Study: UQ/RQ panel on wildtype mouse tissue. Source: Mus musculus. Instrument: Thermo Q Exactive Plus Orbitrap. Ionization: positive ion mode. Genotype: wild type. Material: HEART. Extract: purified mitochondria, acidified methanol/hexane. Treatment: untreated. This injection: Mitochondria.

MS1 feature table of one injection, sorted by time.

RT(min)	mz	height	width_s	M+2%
11.05	892.652	1.7e4	15	-
11.06	817.693	1.9e4	3	-
11.11	885.552	2.0e4	46	-
11.11	834.597	1.7e4	19	-
11.12	881.615	1.7e4	10	-
11.14	817.688	1.8e4	3	-
11.15	881.604	1.8e4	2	-
11.15	839.548	1.9e4	13	-
11.16	833.598	2.5e4	44	-
11.17	926.522	2.6e4	20	-
11.17	907.617	2.1e4	2	-
11.18	717.534	1.9e4	1	-
11.18	817.700	1.8e4	1	-
11.19	743.543	1.6e4	8	-
11.20	830.543	1.7e4	1	-
11.21	817.683	1.9e4	1	-
11.21	854.577	1.7e4	49	-
11.22	817.695	2.1e4	2	-
11.23	813.526	4.1e4	1	-
11.24	839.546	2.2e4	7	-
11.27	865.582	1.8e4	14	-
11.28	907.627	2.4e4	9	-
11.29	854.575	1.7e4	2	-
11.31	749.527	1.6e4	10	-
11.32	854.571	1.6e4	2	-
11.34	833.593	2.7e4	1	-
11.34	881.613	1.9e4	14	-
11.35	874.729	1.6e4	2	-
11.36	890.613	1.7e4	2	-
11.36	931.522	1.6e4	4	-
11.36	874.745	1.7e4	2	-
11.37	892.649	1.7e4	5	-
11.37	601.521	1.6e4	8	-
11.38	785.590	1.9e4	20	-
11.38	813.551	4.3e4	14	-
11.39	817.681	2.3e4	1	-
11.39	844.601	1.8e4	3	-
11.39	926.535	1.7e4	1	-
11.40	881.611	1.9e4	3	-
11.40	907.625	2.1e4	5	-
11.42	892.663	1.6e4	6	-
11.43	926.520	1.9e4	3	-
11.43	928.771	1.7e4	5	-
11.43	931.519	1.6e4	2	-
11.44	817.696	2.1e4	4	-
11.46	881.615	1.7e4	2	-
11.46	834.598	1.7e4	5	-
11.47	844.621	1.8e4	2	-
11.47	789.542	3.6e4	1	-
